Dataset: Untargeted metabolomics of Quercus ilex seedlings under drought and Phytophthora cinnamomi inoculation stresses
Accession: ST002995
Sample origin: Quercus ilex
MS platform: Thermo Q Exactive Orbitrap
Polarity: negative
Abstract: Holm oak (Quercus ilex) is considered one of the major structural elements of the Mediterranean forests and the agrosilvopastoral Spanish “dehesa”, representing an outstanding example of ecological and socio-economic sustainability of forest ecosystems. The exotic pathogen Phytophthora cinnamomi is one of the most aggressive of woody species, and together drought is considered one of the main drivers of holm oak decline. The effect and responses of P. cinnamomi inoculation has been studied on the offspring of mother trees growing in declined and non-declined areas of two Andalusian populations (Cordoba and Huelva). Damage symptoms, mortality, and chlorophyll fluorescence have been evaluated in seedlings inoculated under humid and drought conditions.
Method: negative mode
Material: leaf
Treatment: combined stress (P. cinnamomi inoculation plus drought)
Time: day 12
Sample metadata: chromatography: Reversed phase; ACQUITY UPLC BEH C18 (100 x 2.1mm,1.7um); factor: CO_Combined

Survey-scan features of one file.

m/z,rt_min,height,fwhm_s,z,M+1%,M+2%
808.5910,6.18,8.5e5,3,1,47,-
613.1191,6.18,3.1e6,3,1,32,-
575.1895,6.18,2.8e6,3,1,26,-
637.1895,6.18,2.8e6,3,1,30,7
485.1273,6.18,1.8e6,3,1,20,-
561.0855,6.18,1.3e6,3,1,24,-
561.2165,6.18,9.6e5,4,1,27,-
499.1813,6.18,6.6e5,6,-,-,-
145.0868,6.19,4.2e6,5,1,10,-
607.2001,6.19,3.9e6,3,1,31,8
191.0348,6.19,2.2e6,3,1,11,-
602.2117,6.19,7.2e5,3,1,28,-
493.2287,6.19,4.9e6,3,1,29,4
501.1966,6.19,1.0e6,3,1,32,-
671.1667,6.19,9.4e5,3,1,38,-
659.1727,6.19,6.9e5,2,1,38,-
857.3018,6.20,2.4e6,3,1,49,17
615.2264,6.20,1.6e6,3,1,37,-
447.1868,6.20,1.1e6,4,1,22,-
555.2248,6.20,8.6e5,2,1,31,-
577.1872,6.20,7.4e5,3,1,36,-
675.1869,6.20,6.8e5,3,1,34,-
547.2388,6.20,3.0e6,3,1,29,-
113.5551,6.20,7.3e5,2,-,-,-
583.1086,6.21,2.1e6,3,1,34,9
533.2230,6.21,8.9e5,3,1,29,-
393.1762,6.21,8.1e5,3,-,-,-
503.1403,6.21,4.1e6,3,1,23,6
597.1818,6.21,3.7e6,3,1,27,8
665.1693,6.21,2.3e6,3,1,32,-
731.2762,6.21,1.3e6,3,1,36,-
387.0905,6.21,8.5e5,3,-,-,-
497.1660,6.22,5.7e6,7,1,25,-
605.2420,6.22,1.5e6,3,1,29,-
347.1706,6.22,1.4e6,3,1,18,-
635.2315,6.22,6.6e5,3,1,35,-
112.4197,6.23,9.5e5,3,-,-,-
113.5552,6.23,9.5e5,2,-,-,-
519.1864,6.23,1.9e6,4,1,31,-
565.2494,6.23,7.8e5,3,1,20,-
507.1135,6.24,6.4e6,3,1,26,6
591.0961,6.24,5.7e6,3,1,28,6
545.0905,6.24,3.7e6,3,1,28,-
204.9462,6.24,1.9e6,3,1,8,59
955.2140,6.24,1.5e6,2,1,47,17
775.2812,6.24,9.6e5,3,1,43,-
315.1445,6.24,9.1e5,3,1,25,-
365.1811,6.24,8.4e5,3,1,29,-
623.1932,6.24,7.3e5,2,1,33,-
613.0786,6.24,7.3e5,3,-,-,-
645.2758,6.24,7.2e5,3,1,34,-
555.2070,6.24,5.8e6,3,1,31,7
249.0798,6.24,3.6e6,3,1,11,6
575.0801,6.24,1.5e6,3,1,24,-
512.2027,6.25,1.2e6,3,1,25,-
429.1761,6.25,6.0e6,3,1,20,3
417.0823,6.25,2.6e6,3,1,27,6
461.2024,6.25,2.0e6,3,1,25,-
287.1497,6.25,1.1e6,3,-,-,-
509.2022,6.25,9.8e5,2,1,24,-
449.2025,6.26,1.8e6,3,1,21,-
507.2778,6.26,1.1e6,6,1,30,-
439.2908,6.26,1.1e6,6,-,-,-
343.1391,6.26,6.7e5,5,-,-,-
555.2232,6.26,4.7e6,3,1,37,-
563.2337,6.26,2.2e6,3,1,30,16
631.2211,6.26,1.2e6,3,-,-,-
517.2282,6.27,2.5e6,3,1,27,-
263.1285,6.28,7.8e5,3,1,19,-
112.4204,6.28,6.9e5,6,-,-,-
557.2389,6.29,5.0e6,3,1,34,7
617.2445,6.29,2.5e6,4,1,33,9
509.1843,6.29,1.8e6,3,1,22,-
787.1720,6.29,1.3e6,3,1,42,18
745.2703,6.29,7.5e5,3,1,44,-
685.2319,6.29,7.3e5,3,1,31,-
671.2315,6.29,7.0e5,3,1,34,-
441.1973,6.29,3.6e6,3,1,26,4
585.2167,6.29,1.1e6,3,1,29,-
643.1296,6.29,9.6e5,3,1,36,-
423.2959,6.29,9.3e5,3,1,26,-
527.2124,6.29,6.9e5,3,1,32,-
551.2702,6.30,9.6e5,4,1,28,-
481.2076,6.30,8.8e5,3,1,26,-
415.1969,6.30,1.3e6,3,1,20,-
535.1813,6.31,7.7e5,3,1,32,-
241.1079,6.31,6.4e6,3,1,14,-
263.0898,6.32,8.8e5,3,-,-,-
659.2343,6.32,8.1e5,3,1,36,-
537.3269,6.32,1.0e6,3,1,29,-
601.2291,6.32,9.7e5,7,1,32,-
581.2233,6.32,6.8e5,3,1,36,-
117.9285,6.33,1.8e6,25,-,-,-
583.3327,6.33,1.6e6,3,1,36,-
232.9441,6.33,1.5e6,27,-,-,-
254.9262,6.33,9.2e5,9,-,-,-
520.9091,6.33,8.8e5,7,-,-,-
130.9440,6.33,4.1e6,17,-,-,-
569.2230,6.33,2.0e6,3,1,27,59
671.1974,6.33,1.5e6,3,1,38,-
451.1817,6.33,1.2e6,3,1,22,-
533.2230,6.33,1.0e6,3,1,27,-
316.9473,6.33,8.9e5,7,-,-,-
517.1903,6.33,8.7e5,3,1,24,-
511.1809,6.33,8.1e5,3,1,40,-
461.0722,6.34,4.6e6,3,1,26,5
328.0246,6.34,2.9e6,3,1,17,-
501.1612,6.34,1.7e6,3,1,23,14
805.2914,6.34,1.3e6,3,1,47,-
197.9630,6.34,1.2e6,16,-,-,-
481.2287,6.34,8.3e5,5,1,35,-
533.0934,6.34,7.5e5,3,1,31,-
229.0502,6.34,1.6e6,3,1,13,-
633.2544,6.34,1.5e6,3,1,36,15
461.2025,6.34,1.3e6,3,1,25,-
549.2547,6.34,8.0e5,3,1,26,-
509.2022,6.34,6.9e5,3,1,32,-
384.9347,6.35,5.5e6,7,-,-,-
512.2028,6.35,2.0e6,3,1,31,-
319.0769,6.35,1.3e6,3,1,16,-
507.1864,6.35,7.5e5,3,-,-,-
451.1197,6.35,6.8e5,3,-,-,-
599.2335,6.35,6.7e5,3,1,52,-
251.0898,6.35,4.1e6,3,1,13,-
383.1319,6.35,3.0e6,3,1,22,-
527.2336,6.35,2.4e6,3,1,25,-
413.1213,6.35,1.5e6,3,1,26,-
541.2286,6.35,1.3e6,3,1,31,-
395.1916,6.35,1.3e6,6,1,17,-
639.2051,6.35,1.3e6,3,1,31,-
463.1796,6.35,9.5e5,5,1,20,-
699.2498,6.35,9.2e5,2,1,34,-
559.2180,6.35,8.9e5,3,-,-,-
451.1393,6.35,8.3e5,3,1,29,-
505.2630,6.35,7.8e5,3,-,-,-
655.2214,6.36,4.8e6,3,1,32,8
555.2070,6.36,4.1e6,3,1,31,-
577.2066,6.36,1.4e6,3,1,40,43
461.1074,6.36,7.7e5,3,1,28,-
387.1444,6.37,9.7e5,3,1,28,-
429.1373,6.37,7.3e5,4,-,-,-
317.0403,6.38,1.1e6,3,-,-,-
287.0499,6.38,1.9e6,3,1,15,-
483.1862,6.38,1.2e6,9,-,-,-
401.0483,6.38,1.2e6,3,1,22,-
645.2762,6.38,7.4e5,3,-,-,-
575.1896,6.39,1.6e6,2,1,27,33
675.2860,6.39,1.0e6,5,1,36,-
653.2058,6.39,4.9e6,3,1,29,-
145.0868,6.39,2.3e6,3,1,8,-
485.3340,6.39,1.7e6,3,1,24,-
637.1897,6.39,1.0e6,3,1,35,-
561.2159,6.39,7.9e5,8,1,27,-
475.3052,6.39,7.0e5,3,1,23,33
493.2287,6.40,2.1e6,7,-,-,-
607.2000,6.40,1.5e6,3,1,34,-
553.3212,6.40,1.2e6,3,1,35,-
113.5554,6.40,9.4e5,4,-,-,-
112.4198,6.40,9.3e5,4,-,-,-
315.0143,6.40,2.0e6,3,1,20,-
525.2178,6.40,1.2e6,3,1,23,17
209.0792,6.40,1.0e6,3,-,-,-
429.1760,6.41,8.2e6,4,1,22,-
495.1868,6.41,1.5e6,3,1,32,-
497.1647,6.41,1.3e6,4,1,33,-
367.1522,6.41,8.8e5,3,1,15,30
437.1659,6.41,7.9e5,3,1,23,-
775.2808,6.41,1.0e6,5,1,39,-
357.1551,6.41,6.8e5,3,-,-,-
551.2702,6.42,1.2e6,3,1,29,-
591.2284,6.42,6.9e5,3,1,27,-
447.0928,6.42,5.9e6,3,1,24,4
421.1629,6.42,7.6e5,2,-,-,-
445.1508,6.42,6.9e5,2,1,25,-
347.1706,6.43,2.9e6,3,1,16,-
421.2803,6.43,2.8e6,3,1,28,-
181.0504,6.43,2.7e6,3,1,8,-
354.2393,6.43,2.1e6,3,1,19,-
489.2677,6.43,1.7e6,3,1,24,-
547.2388,6.43,1.5e6,5,1,29,-
745.2703,6.43,1.2e6,3,1,37,-
521.2230,6.43,1.0e6,3,1,28,-
520.9092,6.43,8.8e5,3,-,-,-
443.1555,6.43,7.3e5,4,-,-,-
295.0432,6.43,6.6e5,2,-,-,-
539.2339,6.43,1.7e6,3,1,32,60
89.0243,6.43,1.5e6,50,-,-,-
637.2340,6.43,1.3e6,3,1,29,-
791.2770,6.43,1.1e6,5,1,41,15
813.2968,6.43,6.8e5,3,1,50,-
468.2321,6.44,5.5e6,3,1,26,4
497.2236,6.44,2.4e6,3,1,25,-
445.1686,6.45,8.0e6,6,1,20,3
517.1912,6.45,1.1e6,3,1,25,-
714.4761,6.45,7.7e6,4,-,-,-
80.3907,6.45,6.1e6,3,-,-,-
80.5034,6.45,2.7e6,2,-,-,-
677.4939,6.45,2.0e6,3,1,46,14
80.5021,6.45,1.6e6,3,-,-,-
859.4757,6.45,1.3e6,3,1,50,-
87.9463,6.45,7.8e5,3,-,-,-
565.2104,6.45,7.6e5,3,-,-,-
87.9446,6.45,6.7e5,3,-,-,-
853.4586,6.45,6.5e5,3,1,43,-
80.3903,6.46,4.9e6,1,-,-,-
481.1712,6.46,1.8e6,3,1,25,-
843.4622,6.46,8.1e5,3,1,46,-
795.4322,6.47,3.0e6,4,1,55,16
475.1609,6.47,6.8e5,3,1,29,-
789.4799,6.47,1.5e6,5,1,45,-
715.4704,6.48,6.1e6,4,1,40,-
809.4478,6.48,4.3e6,5,1,50,18
740.4918,6.48,3.5e6,5,1,42,-
293.0488,6.48,2.1e6,5,1,11,-
965.6528,6.48,1.6e6,2,1,58,17
417.1763,6.48,1.2e6,3,1,31,-
615.2447,6.48,9.1e5,3,1,47,-
113.9887,6.49,7.9e6,3,-,-,-
385.1265,6.49,1.6e6,3,1,20,-
679.2596,6.49,6.7e5,3,1,39,-
166.9935,6.49,5.4e6,141,-,-,-
309.1316,6.49,4.0e6,3,1,17,-
377.1188,6.49,8.9e5,3,1,20,-
511.1446,6.49,7.4e5,3,-,-,-
627.1346,6.49,6.8e5,3,1,41,-
489.1034,6.50,5.9e6,3,1,29,7
152.9779,6.50,2.1e6,73,-,-,-
657.2179,6.50,8.4e5,3,1,37,-
511.2178,6.50,8.0e5,3,-,-,-
633.2544,6.50,6.8e5,3,1,46,-
645.2757,6.50,3.8e6,3,1,36,10
481.2286,6.50,7.9e5,3,1,26,-
469.1922,6.51,9.4e5,3,1,27,-
451.1816,6.51,8.3e5,3,-,-,-
385.1863,6.52,8.0e6,3,1,20,3
453.1740,6.52,3.1e6,3,1,24,-
407.1708,6.52,1.2e6,3,1,23,-
512.2029,6.52,1.1e6,3,1,22,-
571.2388,6.52,4.2e6,3,1,29,-
585.2336,6.52,2.0e6,3,1,32,-
315.1445,6.52,1.4e6,3,1,17,-
543.2072,6.52,1.2e6,4,1,27,-
551.2702,6.53,2.0e6,3,1,33,-
387.1443,6.53,1.0e6,3,1,23,-
194.9463,6.53,7.8e5,15,-,-,-
112.4200,6.54,8.8e5,4,-,-,-
113.5549,6.54,8.5e5,3,-,-,-
113.9887,6.54,8.2e6,3,-,-,-
565.2494,6.54,1.3e6,3,1,26,-
601.2495,6.54,1.1e6,3,1,36,-
547.2388,6.54,8.6e5,4,-,-,-
619.2580,6.54,8.5e5,3,1,34,-
485.1661,6.54,7.5e5,3,1,31,-
483.1864,6.54,7.1e5,14,1,26,-
117.9285,6.55,1.8e6,2,-,-,-
449.2025,6.55,1.6e6,6,1,23,-
557.2230,6.55,1.6e6,3,1,30,-
407.1917,6.55,1.3e6,3,1,20,-
489.2677,6.55,1.2e6,5,-,-,-
475.1798,6.55,9.7e5,3,1,23,-
385.1500,6.55,7.8e5,4,1,23,-
685.2492,6.55,1.8e6,3,1,33,10
555.2443,6.55,8.9e5,3,1,35,-
517.1896,6.55,7.7e5,5,-,-,-
615.2441,6.56,3.9e6,3,1,38,11
511.2389,6.56,1.4e6,6,1,25,-
555.1325,6.56,1.4e6,3,1,28,-
545.1862,6.56,8.7e5,3,-,-,-
535.2386,6.56,8.1e5,3,1,32,-
523.2386,6.56,7.4e5,3,1,27,-
112.9815,6.57,3.0e6,5,-,-,-
573.2173,6.57,1.3e6,3,1,37,-
431.1554,6.57,9.5e5,3,1,27,-
715.2594,6.58,8.8e5,3,1,47,-
507.2438,6.58,6.3e6,3,1,27,5
575.2321,6.58,7.9e5,3,1,28,-
197.9630,6.59,1.0e6,14,-,-,-
461.2025,6.59,1.6e6,4,1,24,-
327.2285,6.59,1.3e6,3,1,20,-
475.1241,6.59,1.0e6,3,1,31,-
232.9441,6.60,1.7e6,15,-,-,-
102.9566,6.60,7.6e5,14,-,-,-
226.9273,6.60,7.0e5,15,-,-,-
609.1243,6.60,2.9e6,3,1,35,10
445.1687,6.60,2.5e6,3,1,17,-
597.1244,6.60,2.4e6,3,1,32,11
529.1915,6.60,1.4e6,3,1,30,-
513.2302,6.60,7.7e5,3,1,30,-
699.2252,6.61,9.1e5,3,1,44,-
254.9262,6.61,9.0e5,15,-,-,-
445.2438,6.61,7.8e5,3,1,25,-
113.5554,6.61,7.5e5,1,-,-,-
112.4196,6.61,7.5e5,1,-,-,-
653.2212,6.61,1.4e6,3,1,39,-
581.1854,6.61,1.2e6,3,1,29,-
631.2390,6.61,9.0e5,3,1,44,-
557.0906,6.61,7.1e5,3,1,24,-
285.1704,6.62,1.0e6,3,1,16,-
467.1917,6.62,8.1e5,7,-,-,-
567.1137,6.62,2.0e6,3,1,30,7
513.1969,6.62,1.4e6,4,1,30,-
505.2079,6.62,1.1e6,3,1,30,-
559.2021,6.62,9.3e5,3,1,25,-
497.1661,6.63,8.2e6,3,1,26,-
521.2229,6.63,2.5e6,3,1,28,37
347.1706,6.63,1.8e6,6,1,20,-
551.2702,6.63,1.2e6,4,1,29,-
511.1445,6.63,1.0e6,3,1,29,-
489.2678,6.63,2.7e6,5,1,28,-
375.2746,6.63,7.9e5,3,1,25,-
601.2124,6.63,7.4e5,3,1,38,-
745.3066,6.63,7.1e5,3,1,49,-
130.9440,6.64,4.5e6,10,-,-,-
421.2803,6.64,3.0e6,5,1,22,-
78.9589,6.64,2.4e6,17,-,-,-
589.2496,6.64,2.0e6,3,1,32,-
289.0664,6.64,1.5e6,3,-,-,-
393.1763,6.64,1.3e6,3,1,22,-
479.2130,6.64,1.0e6,3,1,28,-
461.1638,6.64,9.8e5,3,1,19,-
221.0792,6.65,6.6e6,3,1,11,-
157.0868,6.65,3.1e6,3,1,10,-
297.0740,6.65,1.8e6,3,1,12,-
407.1918,6.65,1.2e6,3,1,16,-
565.2494,6.65,1.1e6,4,1,30,-
319.0559,6.65,9.8e5,3,-,-,-
213.1130,6.65,8.6e5,3,-,-,-
627.1348,6.65,2.6e6,3,1,35,9
265.1054,6.65,1.3e6,3,-,-,-
475.1793,6.65,1.2e6,3,1,21,-
263.1286,6.66,3.2e6,3,1,18,-
130.9440,6.68,4.6e6,4,-,-,-
547.2389,6.68,1.4e6,3,1,29,-
216.9281,6.68,1.1e6,14,-,-,-
164.9568,6.68,6.9e6,15,-,-,-
577.2107,6.68,2.3e6,3,1,26,-
599.2336,6.68,8.3e5,3,1,34,-
561.1946,6.68,7.6e5,3,1,23,-
519.1136,6.69,1.0e6,3,1,29,-
577.2858,6.69,4.1e6,3,1,34,7
551.1761,6.69,8.7e5,3,1,30,-
445.2438,6.69,8.6e5,3,1,28,-
112.9819,6.70,2.8e6,6,-,-,-
597.1243,6.70,1.9e6,3,1,33,12
645.2735,6.70,9.8e5,3,1,27,-
384.9347,6.70,5.8e6,15,-,-,-
517.2276,6.70,1.8e6,6,1,26,-
417.1762,6.70,1.8e6,4,1,23,-
520.9092,6.70,1.6e6,13,-,-,-
495.1619,6.70,1.4e6,3,1,27,-
431.1917,6.71,4.1e6,3,1,24,-
553.2284,6.71,3.9e6,3,1,28,6
585.1795,6.71,3.1e6,3,1,28,5
585.2340,6.71,2.1e6,3,1,35,-
463.2181,6.71,1.3e6,5,1,28,-
621.2159,6.71,1.3e6,3,1,31,-
637.2106,6.71,1.3e6,2,1,29,-
569.2227,6.71,8.6e5,3,1,30,-
385.1494,6.71,8.3e5,3,1,23,-
471.1864,6.71,8.2e5,2,1,20,-
569.1633,6.71,8.0e5,2,1,28,-
310.9306,6.71,7.8e5,15,-,-,-
523.2177,6.71,3.4e6,3,1,27,-
535.2388,6.71,1.0e6,4,1,29,-
511.2392,6.72,2.1e6,5,1,25,-
598.4180,6.72,8.1e5,3,1,36,-
317.1600,6.72,2.8e6,3,1,19,-
92.9551,6.72,9.8e5,1,-,-,-
461.2387,6.72,7.9e5,5,1,30,-
387.1656,6.73,2.1e6,3,1,20,-
393.1763,6.73,1.1e6,3,1,22,-
248.9737,6.73,7.1e5,55,-,-,-
826.5572,6.73,8.4e6,4,-,-,-
583.2388,6.73,1.7e6,3,1,32,-
643.2388,6.73,1.4e6,3,1,37,9
509.1654,6.73,9.9e5,3,1,28,-
531.2058,6.73,8.5e5,4,-,-,-
888.5573,6.74,6.9e6,3,1,47,14
377.1812,6.74,6.9e6,4,1,18,3
423.2960,6.74,6.9e6,3,1,24,5
445.1686,6.74,6.3e6,3,1,21,2
92.9565,6.74,3.9e6,1,-,-,-
461.1637,6.74,2.1e6,3,1,21,-
93.0686,6.74,2.0e6,3,-,-,-
93.0668,6.74,1.6e6,3,-,-,-
909.5194,6.74,1.3e6,4,-,-,-
972.5610,6.74,1.0e6,3,1,51,-
579.2268,6.74,9.5e5,4,1,25,-
113.0248,6.74,7.3e5,3,-,-,-
92.9572,6.75,5.6e6,2,-,-,-
185.1180,6.75,3.9e6,3,1,12,-
853.5759,6.75,1.6e6,5,1,52,-
790.5778,6.75,1.6e6,3,1,34,-
908.5160,6.76,1.7e6,4,-,-,-
902.5637,6.76,7.6e5,4,1,58,-
827.5604,6.76,4.0e6,4,1,80,38
92.9555,6.76,3.1e6,3,-,-,-
495.1868,6.76,8.4e5,3,1,30,-
589.2486,6.77,7.8e5,3,1,26,-
154.9734,6.77,3.8e6,140,-,-,-
